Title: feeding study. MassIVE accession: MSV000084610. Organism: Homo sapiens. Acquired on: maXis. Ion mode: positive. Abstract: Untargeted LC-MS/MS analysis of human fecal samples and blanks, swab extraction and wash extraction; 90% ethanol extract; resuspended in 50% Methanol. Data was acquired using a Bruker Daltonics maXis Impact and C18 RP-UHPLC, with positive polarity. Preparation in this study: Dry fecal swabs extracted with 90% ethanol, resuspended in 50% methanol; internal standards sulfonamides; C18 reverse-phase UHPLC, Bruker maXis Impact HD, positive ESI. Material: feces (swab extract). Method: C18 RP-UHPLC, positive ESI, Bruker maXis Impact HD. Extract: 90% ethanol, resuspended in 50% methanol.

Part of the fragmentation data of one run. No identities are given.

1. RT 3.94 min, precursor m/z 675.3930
mz|rel. int.
133.0890|100
673.3525|67
89.0623|65
155.0735|35
177.1153|33
87.0458|20
99.0464|18
111.0464|16
173.0840|15
131.0730|15
125.0620|14
675.3842|13
175.1006|11
199.1008|9

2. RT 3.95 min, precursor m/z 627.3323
mz|rel. int.
627.3314|100
624.0461|5
569.3282|5
625.3510|3
570.3298|2
133.0897|2
89.0626|2
177.1165|2
625.0565|2
111.0465|1
137.0600|1
341.1647|1
625.3070|1
155.0714|1

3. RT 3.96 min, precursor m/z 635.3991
mz|rel. int.
133.0892|100
89.0623|62
177.1163|33
87.0466|8
134.0923|8
175.1003|6
131.0738|5
221.1429|5
90.0658|4

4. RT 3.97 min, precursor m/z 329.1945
mz|rel. int.
89.0624|100
133.0891|59
177.1166|28
87.0462|10
73.0299|7
217.1080|6
144.0782|6
131.0738|6
166.0874|5
90.0668|5
173.0800|4
131.0319|4
221.1426|4
227.0622|4

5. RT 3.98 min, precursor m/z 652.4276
mz|rel. int.
133.0894|100
89.0625|55
177.1167|46
635.3989|21
652.4277|10
221.1431|10
134.0925|8
636.4014|8
87.0463|7
175.1006|7
131.0740|6
265.1709|5
178.1198|5
309.1985|4

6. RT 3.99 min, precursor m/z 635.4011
mz|rel. int.
133.0896|100
89.0625|66
177.1169|32
87.0466|7
134.0928|7
131.0741|6
221.1451|5
175.1016|4
90.0660|3

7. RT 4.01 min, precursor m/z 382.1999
mz|rel. int.
382.1983|100
349.1924|13
305.1674|12
347.1765|10
379.6928|10
89.0620|10
331.1821|10
375.2102|9
99.0476|9
303.1494|8
380.1926|6
379.1911|5
207.0585|5
233.0759|5

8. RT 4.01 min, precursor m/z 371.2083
mz|rel. int.
331.1823|100
349.1947|95
347.1780|93
89.0624|85
303.1504|76
305.1668|75
87.0460|66
287.1536|63
99.0472|62
133.0888|57
261.1402|56
111.0467|49
129.0590|39
207.0606|32

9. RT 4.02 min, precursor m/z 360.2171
mz|rel. int.
89.0627|100
233.0764|93
133.0899|75
337.1780|69
277.1032|68
251.0880|54
207.0600|43
189.0489|41
177.1167|40
218.1048|38
196.0899|29
321.1335|29
337.6798|28
145.0215|28

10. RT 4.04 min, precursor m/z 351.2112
mz|rel. int.
89.0629|100
133.0903|69
177.1176|35
87.0470|6
131.0726|6
287.1550|6
144.0800|6
221.1453|5
90.0655|5
73.0315|5
102.0713|4
217.1087|4
331.1835|4
166.0914|4

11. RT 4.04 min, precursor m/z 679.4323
mz|rel. int.
133.0902|100
89.0630|61
177.1177|38
87.0472|10
134.0938|8
131.0750|8
221.1454|7
175.1018|6
90.0663|4
178.1210|4

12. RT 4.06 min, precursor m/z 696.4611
mz|rel. int.
133.0904|100
89.0632|52
177.1181|43
679.4326|22
696.4617|13
221.1456|10
680.4382|9
87.0473|8
175.1030|8
131.0748|7
134.0936|7
103.0426|6
265.1738|5
309.2013|5

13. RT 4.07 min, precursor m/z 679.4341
mz|rel. int.
133.0905|100
89.0629|64
177.1173|29
87.0476|9
134.0944|9
131.0737|6
175.1040|6
221.1497|4
90.0669|3

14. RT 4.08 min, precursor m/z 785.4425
mz|rel. int.
785.4427|100
133.0911|1

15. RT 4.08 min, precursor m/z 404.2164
mz|rel. int.
404.2164|100
401.7117|13
133.0913|11
99.0482|10
89.0639|10
349.1997|10
391.2083|9
347.1819|8
401.2088|8
189.0499|5
393.2264|5
305.1693|5
402.2098|5
277.1048|5

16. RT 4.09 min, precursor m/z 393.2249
mz|rel. int.
195.0682|100
111.0467|91
120.0524|83
193.0722|71
129.0570|64
89.0630|64
151.0388|54
347.1803|50
133.0910|43
99.0480|39
175.0616|37
277.1097|29
391.2092|27
349.1899|27

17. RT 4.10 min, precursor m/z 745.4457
mz|rel. int.
745.4467|100
133.0910|1

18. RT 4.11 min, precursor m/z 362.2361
mz|rel. int.
89.0636|100
133.0915|48
73.0319|35
102.0718|16
177.1183|12
80.0581|11
87.0479|10
124.0856|9
90.0668|4

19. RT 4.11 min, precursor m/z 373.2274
mz|rel. int.
89.0638|100
133.0910|77
177.1190|41
144.0821|11
87.0480|9
221.1465|8
331.1853|6
73.0325|6
102.0713|5
134.0952|5
131.0748|5
347.1824|5
90.0663|4
124.0862|4

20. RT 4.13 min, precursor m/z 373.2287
mz|rel. int.
89.0638|100
133.0913|67
177.1187|35
87.0488|9
73.0324|7
90.0673|7
102.0717|7
131.0765|6
199.1029|5
124.0872|5
144.0835|5
261.1394|4
287.1555|4
347.1806|4

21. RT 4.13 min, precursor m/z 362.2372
mz|rel. int.
89.0637|100
133.0915|51
73.0323|45
177.1187|16
80.0576|15
102.0725|12
87.0494|8
124.0850|7
71.0529|6
120.0836|6
111.0759|3
146.1006|3

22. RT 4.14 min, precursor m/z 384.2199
mz|rel. int.
384.2200|100
89.0638|45
133.0912|41
177.1197|16
381.7130|12
233.0796|10
102.0720|10
73.0319|8
189.0517|7
87.0481|6
381.2113|5
207.0643|5
277.1056|5
251.0900|4

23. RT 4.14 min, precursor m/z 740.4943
mz|rel. int.
133.0917|100
89.0639|53
177.1191|47
723.4658|21
740.4947|17
175.1031|10
221.1466|9
131.0756|9
724.4738|8
134.0958|7
103.0430|7
178.1219|6
87.0481|5
309.2046|4

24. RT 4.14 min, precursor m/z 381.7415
mz|rel. int.
89.0640|100
133.0914|74
73.0321|35
102.0721|22
177.1192|21
124.0854|15
80.0582|15
87.0480|12
233.0797|5
277.1080|5
134.0955|4
90.0676|4
251.0908|3
131.0768|3

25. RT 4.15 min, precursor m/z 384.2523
mz|rel. int.
89.0641|100
133.0918|57
73.0323|34
102.0724|18
80.0585|13
177.1198|13
87.0486|12
124.0861|11
90.0677|4

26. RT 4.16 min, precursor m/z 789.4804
mz|rel. int.
789.4808|100
133.0920|1
403.2264|1

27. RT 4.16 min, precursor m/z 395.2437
mz|rel. int.
89.0641|100
133.0920|85
177.1200|43
144.0829|12
73.0326|9
221.1481|8
87.0487|7
102.0725|6
90.0677|6
134.0952|6
331.1879|6
391.2103|5
375.2167|5
131.0757|4

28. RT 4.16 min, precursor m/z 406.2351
mz|rel. int.
406.2350|100
403.7280|14
89.0642|9
133.0917|9
403.2266|8
233.0804|6
177.1200|5
277.1086|5
404.2292|4
251.0917|4
189.0522|3
207.0629|3
381.7139|2
321.1366|2

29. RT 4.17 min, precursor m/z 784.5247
mz|rel. int.
133.0920|100
177.1201|48
89.0641|47
784.5236|28
767.4966|26
221.1482|12
768.5010|11
175.1040|9
131.0764|9
134.0955|8
87.0485|8
265.1768|6
309.2044|5
178.1236|5

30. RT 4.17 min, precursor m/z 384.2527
mz|rel. int.
89.0643|100
133.0919|52
73.0325|37
102.0725|17
177.1199|12
87.0487|12
80.0587|12
124.0859|9
90.0674|5
134.0951|3
58.0464|3
